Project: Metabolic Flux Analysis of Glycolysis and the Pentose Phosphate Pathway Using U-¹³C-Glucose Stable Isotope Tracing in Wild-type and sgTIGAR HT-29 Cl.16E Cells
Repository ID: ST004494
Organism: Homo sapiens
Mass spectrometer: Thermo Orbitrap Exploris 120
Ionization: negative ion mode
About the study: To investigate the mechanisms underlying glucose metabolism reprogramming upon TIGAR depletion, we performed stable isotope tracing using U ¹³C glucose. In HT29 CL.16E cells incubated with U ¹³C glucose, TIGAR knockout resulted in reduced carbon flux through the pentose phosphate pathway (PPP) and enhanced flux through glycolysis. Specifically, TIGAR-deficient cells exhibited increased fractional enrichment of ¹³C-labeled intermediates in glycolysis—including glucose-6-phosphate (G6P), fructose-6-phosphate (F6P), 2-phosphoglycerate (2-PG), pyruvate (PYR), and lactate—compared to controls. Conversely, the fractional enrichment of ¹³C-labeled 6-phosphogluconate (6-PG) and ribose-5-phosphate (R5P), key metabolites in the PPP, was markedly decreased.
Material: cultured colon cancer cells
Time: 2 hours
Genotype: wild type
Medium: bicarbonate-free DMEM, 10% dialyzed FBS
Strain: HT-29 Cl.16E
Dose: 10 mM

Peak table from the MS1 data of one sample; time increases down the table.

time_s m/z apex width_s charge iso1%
206 328.757 2.3e5 1 - -
206 238.913 2.3e5 1 - -
206 283.081 2.3e5 1 - -
206 222.047 2.3e5 1 - -
206 516.609 2.3e5 1 - -
206 115.042 2.3e5 1 - -
206 174.829 2.2e5 1 - -
206 275.054 2.2e5 1 - -
206 221.842 2.2e5 2 - -
206 179.056 2.1e5 12 - -
206 185.076 2.1e5 1 - -
206 161.842 2.1e5 1 - -
206 520.604 2.1e5 1 - -
206 154.881 2.0e5 1 - -
206 132.030 2.0e5 1 - -
206 293.176 1.9e5 1 - -
206 179.857 1.9e5 1 - -
206 132.012 1.9e5 4 - -
206 119.035 1.9e5 1 - -
206 206.072 1.9e5 1 - -
206 180.856 1.9e5 1 - -
206 282.778 1.9e5 2 - -
206 210.932 1.8e5 1 - -
206 458.651 1.8e5 1 - -
206 82.030 1.8e5 1 - -
206 154.934 1.8e5 2 - -
206 325.027 1.4e6 1 - -
206 283.030 1.3e6 1 - -
206 166.837 1.2e6 1 - -
206 258.921 9.8e5 1 - -
206 312.908 8.0e5 1 - -
206 275.935 7.5e5 1 - -
206 319.007 7.3e5 1 - -
206 197.958 6.2e5 1 - -
206 203.087 6.0e5 1 - -
206 177.860 5.7e5 1 - -
206 277.931 5.1e5 1 - -
206 80.965 5.0e5 1 - -
206 288.054 4.9e5 1 - -
206 158.939 4.0e5 1 - -
206 146.867 3.9e5 1 - -
206 321.004 3.8e5 1 - -
206 144.870 3.7e5 1 - -
206 154.947 3.6e5 1 - -
206 324.030 3.3e5 1 - -
206 201.071 2.9e5 1 - -
206 241.001 2.8e5 1 - -
206 172.958 2.6e5 1 - -
206 199.954 2.5e5 1 - -
206 200.951 2.0e5 1 - -
206 318.010 1.9e5 1 - -
206 99.926 6.9e5 2 - -
207 838.006 3.9e5 7 - -
207 88.040 3.6e5 2 - -
207 836.674 1.9e5 5 - -
207 837.340 2.0e5 4 - -
207 695.332 1.9e5 5 - -
208 840.003 2.0e5 7 - -
208 195.976 2.8e5 11 - -
208 82.954 7.7e5 2 - -
208 99.926 5.4e5 1 - -
209 162.839 9.8e5 2 - -
209 142.051 4.0e5 2 - -
209 166.835 3.7e5 2 - -
209 838.671 2.7e5 4 - -
210 118.993 6.0e5 4 - -
210 695.998 2.2e5 2 - -
210 117.019 9.7e5 2 - -
210 136.863 7.8e5 3 - -
210 220.093 3.1e5 3 - -
211 82.954 1.2e6 2 - -
211 73.030 6.2e5 2 - -
211 92.035 1.4e6 1 - -
211 836.009 2.6e5 9 1 76
211 118.051 1.8e5 4 - -
211 165.838 1.7e6 2 - -
211 112.923 2.9e5 3 - -
211 138.860 2.0e5 7 - -
211 694.667 1.8e5 9 - -
212 74.025 1.0e6 4 - -
212 126.031 3.6e5 11 - -
212 162.982 2.5e5 11 - -
212 131.045 2.4e5 3 - -
212 115.004 1.8e5 10 - -
212 99.926 8.9e5 5 - -
212 201.071 2.8e5 10 - -
212 120.032 2.3e5 3 - -
212 136.863 9.0e5 5 - -
212 87.973 2.1e5 9 - -
212 836.674 1.9e5 3 - -
213 117.019 1.6e6 4 1 7
213 318.980 4.8e5 10 - -
213 129.032 3.7e5 6 - -
213 145.051 2.3e5 8 - -
213 193.979 2.2e5 10 - -
213 142.051 7.7e5 5 1 13
213 131.035 4.4e5 7 - -
213 142.973 3.9e5 11 - -
213 187.072 1.8e5 8 - -
213 116.035 1.7e6 4 - -
213 118.993 8.9e5 8 - -
213 171.078 2.6e5 11 - -
213 82.030 2.1e5 5 - -
213 99.009 2.1e5 9 - -
213 72.943 1.8e5 11 - -
214 112.986 1.7e6 12 1 3
214 134.866 1.1e6 8 - -
214 73.030 7.9e5 8 - -
214 132.049 2.7e5 8 - -
214 131.045 2.6e5 3 - -
214 223.955 2.3e5 4 - -
214 837.008 2.1e5 1 - -
214 102.020 7.0e5 7 1 14
214 481.977 2.4e5 5 - -
214 143.046 1.9e5 4 - -
214 82.954 1.8e6 1 - -
214 168.989 7.7e5 10 - -
214 78.959 6.2e5 5 - -
214 105.019 4.0e5 9 - -
214 192.034 3.5e5 4 - -
214 253.145 2.2e5 13 - -
214 108.029 1.8e5 8 - -
214 873.341 1.8e5 2 - -
214 202.079 1.3e6 10 - -
214 117.019 1.3e6 3 - -
214 100.040 5.1e5 9 - -
214 70.946 3.1e5 11 - -
214 135.031 2.6e5 3 - -
214 268.801 2.3e5 4 - -
214 837.506 1.8e5 5 - -
215 80.965 6.9e5 4 - -
215 203.087 6.9e5 10 - -
215 187.098 3.0e5 6 - -
215 112.999 2.8e5 10 - -
215 221.958 2.7e5 4 - -
215 302.066 2.0e5 4 - -
215 142.051 8.7e5 4 - -
215 145.062 4.0e5 11 - -
215 154.947 2.7e5 6 - -
215 159.041 2.7e5 3 - -
215 158.082 2.2e5 8 - -
215 98.025 8.5e5 4 - -
215 132.900 5.4e5 4 - -
215 84.045 4.6e5 4 - -
215 129.893 4.2e5 4 - -
215 72.046 4.0e5 4 - -
215 217.083 2.5e5 2 - -
215 222.047 2.4e5 8 - -
215 210.842 1.8e5 4 - -
215 220.093 1.4e6 2 1 5
215 197.808 8.5e5 4 - -
215 84.951 6.9e5 9 - -
215 104.035 4.8e5 3 - -
215 116.929 4.6e5 4 - -
215 203.067 3.7e5 4 - -
215 177.860 3.3e5 5 - -
215 216.965 3.0e5 4 - -
215 270.798 2.3e5 5 - -
215 84.991 2.0e5 7 - -
215 144.030 1.8e5 8 - -
216 218.033 2.7e5 5 - -
216 275.054 2.2e5 4 - -
216 208.845 1.9e5 3 - -
216 319.006 1.3e6 4 1 14
216 135.895 1.1e6 4 - -
216 108.902 6.1e5 1 - -
216 133.014 3.3e5 9 - -
216 209.155 2.9e5 13 - -
216 119.035 2.7e5 9 - -
216 198.954 1.1e6 6 - -
216 88.040 7.6e5 11 - -
216 130.051 5.6e5 10 - -
216 324.030 5.3e5 4 - -
216 211.072 4.2e5 7 - -
216 232.925 3.8e5 4 - -
216 275.935 3.6e5 3 - -
216 367.105 3.6e5 5 - -
216 284.775 2.2e5 3 - -
217 82.954 1.8e6 3 - -
217 283.030 1.4e6 5 1 6
217 276.932 1.4e6 4 - -
217 220.050 8.7e5 4 - -
217 96.970 8.7e5 6 - -
217 379.146 7.8e5 4 - -
217 78.959 7.7e5 2 - -
217 132.900 6.0e5 2 - -
217 288.054 5.3e5 4 - -
217 258.921 5.0e5 4 - -
217 271.039 3.8e5 5 - -
217 265.019 3.7e5 4 - -
217 367.027 3.4e5 4 - -
217 222.047 2.8e5 3 - -
217 361.007 2.7e5 2 - -
217 197.958 2.6e5 6 - -
217 277.931 2.5e5 4 - -
217 477.099 2.4e5 4 - -
217 166.984 2.2e5 4 - -
217 166.837 1.2e6 5 - -
217 373.125 1.1e6 5 - -
217 96.922 8.4e5 4 - -
217 75.009 5.1e5 9 - -
217 174.861 4.9e5 4 - -
217 282.033 4.1e5 4 - -
217 312.908 3.7e5 4 1 31
217 372.129 3.4e5 4 - -
217 318.010 3.4e5 4 - -
217 330.919 2.6e5 3 - -
217 226.816 2.0e5 2 - -
217 164.838 8.0e5 5 - -
217 158.939 5.3e5 7 - -
217 191.020 4.0e5 5 - -
217 300.749 3.6e5 2 - -
217 201.802 2.5e5 2 - -
217 243.062 2.2e5 4 - -
217 88.004 2.1e5 7 - -
217 208.935 2.1e5 3 - -
217 110.899 1.8e6 2 - -
217 166.835 1.4e6 4 - -
217 135.895 1.4e6 2 - -
217 197.808 1.4e6 2 - -
217 132.868 1.2e6 2 - -
217 168.832 7.2e5 4 - -
217 201.025 7.0e5 2 - -
217 178.859 5.6e5 4 - -
217 180.067 4.8e5 8 - -
217 177.860 4.8e5 2 - -
217 114.920 3.3e5 7 - -
217 179.860 2.9e5 4 - -
217 169.832 2.5e5 4 - -
217 283.081 2.4e5 4 - -
217 956.160 2.0e5 1 - -
217 180.856 1.8e5 3 - -
218 195.811 1.0e6 4 - -
218 156.912 8.3e5 5 - -
218 153.869 7.6e5 2 - -
218 180.860 7.3e5 4 - -
218 316.723 4.9e5 2 - -
218 318.720 4.4e5 2 - -
218 158.909 3.7e5 3 - -
218 200.806 3.2e5 2 - -
218 692.377 3.0e5 2 - -
218 314.726 2.8e5 2 - -
218 674.406 2.6e5 1 - -
218 672.409 2.5e5 1 - -
218 240.793 2.5e5 2 - -
218 302.746 2.5e5 2 - -
218 195.906 2.5e5 2 - -
218 239.077 2.4e5 2 - -
218 244.787 2.2e5 2 - -
218 466.585 2.1e5 2 - -
218 524.544 1.9e5 2 - -
218 598.476 1.8e5 2 - -
218 141.017 1.6e6 1 - -
218 194.906 1.5e6 2 - -
218 114.056 1.3e6 9 - -
218 199.805 8.2e5 4 - -
218 258.764 6.4e5 2 - -
218 137.892 4.6e5 5 - -
218 690.380 4.6e5 1 - -
218 330.700 4.1e5 2 - -
218 260.761 4.0e5 2 - -
218 688.383 3.4e5 2 - -
218 323.107 3.2e5 3 - -
218 112.896 3.1e5 4 - -
218 540.518 3.0e5 2 - -
218 170.833 3.0e5 3 - -
218 542.515 2.8e5 1 - -
218 974.130 2.7e5 1 - -
218 556.492 2.7e5 2 - -
218 972.133 2.6e5 1 - -
218 614.450 2.6e5 2 - -
218 632.422 2.4e5 1 - -
218 480.562 2.4e5 1 - -
218 748.338 2.3e5 1 - -
218 600.474 2.2e5 2 - -
218 538.521 2.1e5 2 - -
218 618.445 1.8e5 2 - -
218 202.803 1.8e5 2 - -
218 179.857 1.7e5 3 - -
218 238.913 1.7e5 2 - -
218 209.949 1.5e6 1 1 14
218 112.923 1.2e6 6 - -
218 156.991 8.7e5 1 - -
218 179.056 8.4e5 5 - -
218 332.697 7.5e5 2 - -
218 155.866 5.4e5 4 - -
218 219.845 5.2e5 2 - -
218 114.921 4.7e5 9 - -
218 256.767 4.7e5 2 - -
218 242.790 3.8e5 2 - -
218 257.819 3.5e5 2 - -
218 986.110 3.4e5 1 - -
218 616.448 3.3e5 1 - -
218 988.108 3.1e5 1 - -
218 119.947 3.0e5 2 - -
218 177.903 2.9e5 2 - -
218 706.354 2.9e5 2 - -
218 704.357 2.8e5 2 - -
218 336.691 2.7e5 2 - -
218 482.559 2.6e5 2 - -
218 558.489 2.5e5 1 - -
218 101.024 2.5e5 5 - -
218 708.351 2.4e5 2 - -
218 990.104 2.4e5 1 - -
218 686.386 2.3e5 2 - -
218 970.136 2.3e5 2 - -
218 992.102 2.2e5 1 - -
218 198.809 2.1e5 2 - -
218 764.313 2.1e5 1 - -
218 173.057 2.0e5 2 - -
218 766.309 2.0e5 2 - -
218 484.557 2.0e5 2 - -
218 91.050 1.8e5 13 - -
218 968.140 1.7e5 1 - -
218 130.087 1.1e6 22 - -
218 164.072 9.0e5 5 1 12
218 116.072 7.9e5 17 - -
218 116.929 7.9e5 3 - -
218 117.019 5.8e5 3 - -
218 334.694 4.6e5 2 - -
218 283.264 4.1e5 32 - -
218 281.249 3.6e5 6 - -
218 1004.081 2.7e5 1 - -
218 1002.083 1.9e5 1 - -
219 135.921 2.2e5 2 - -
219 179.056 1.4e6 5 1 6
219 185.076 1.4e6 2 - -
219 123.048 8.1e5 2 - -
219 85.004 7.8e5 5 - -
219 373.125 7.4e5 1 - -
219 87.009 2.6e5 9 - -
219 90.019 2.2e5 2 - -
219 154.062 1.8e5 1 - -
219 110.899 1.9e6 4 - -
219 71.014 1.0e6 2 - -
219 105.038 8.4e5 2 - -
219 113.024 8.2e5 2 - -
219 164.072 7.8e5 4 - -
219 116.973 7.4e5 4 - -
219 158.989 6.7e5 1 - -
219 118.051 5.5e5 9 - -
219 161.046 3.5e5 2 - -
219 149.055 2.4e5 1 - -
219 119.017 1.9e5 2 - -
219 102.056 1.9e5 8 - -
219 143.035 1.9e5 2 - -
219 221.031 1.8e5 1 - -
219 223.020 1.7e5 2 - -
219 380.786 1.7e5 2 - -
219 74.024 1.3e6 7 - -
219 201.025 1.2e6 6 - -
219 118.970 2.7e5 3 - -
219 674.717 1.9e5 2 - -
220 134.047 4.6e5 22 - -
220 112.052 3.6e5 4 - -
220 412.901 1.8e5 7 - -
220 304.856 3.9e5 4 - -
220 306.853 3.8e5 3 - -
220 404.830 3.5e5 4 - -
220 502.807 2.6e5 2 - -
220 600.784 2.5e5 4 - -
220 598.787 2.5e5 4 - -
220 696.764 2.4e5 4 - -
220 500.810 2.3e5 4 - -
220 564.790 1.8e5 7 - -
220 146.046 8.9e5 3 - -
220 312.927 3.7e5 4 - -
220 402.833 3.5e5 3 - -
220 796.738 3.0e5 3 - -
220 664.764 2.3e5 3 - -
220 894.716 2.0e5 3 - -
220 314.924 1.9e5 3 - -
221 410.903 3.0e5 4 - -
221 860.718 2.9e5 6 - -
221 662.767 2.6e5 3 - -
221 760.743 2.6e5 7 - -
221 606.859 2.6e5 6 - -
221 704.835 2.5e5 3 - -
221 116.063 2.2e5 10 - -
221 508.880 1.8e5 3 - -
221 706.832 1.7e5 4 - -
221 332.896 2.8e5 5 - -
221 698.762 2.5e5 3 - -
221 762.741 2.4e5 6 - -
221 956.697 1.9e5 5 - -
221 858.720 2.7e5 5 - -
221 794.741 2.1e5 4 - -
221 892.718 2.1e5 4 - -
221 958.695 1.8e5 5 - -
222 722.806 1.0e6 5 1 16
222 112.052 4.0e5 4 - -
222 626.827 3.5e5 5 - -
222 920.758 3.1e5 4 - -
222 721.812 2.6e5 5 - -
222 187.001 2.0e5 6 - -
222 818.786 1.1e6 5 1 21
222 1014.739 3.6e5 5 - -
222 524.854 1.7e6 5 1 15
222 622.831 1.6e6 5 1 18
222 230.923 1.0e6 5 - -
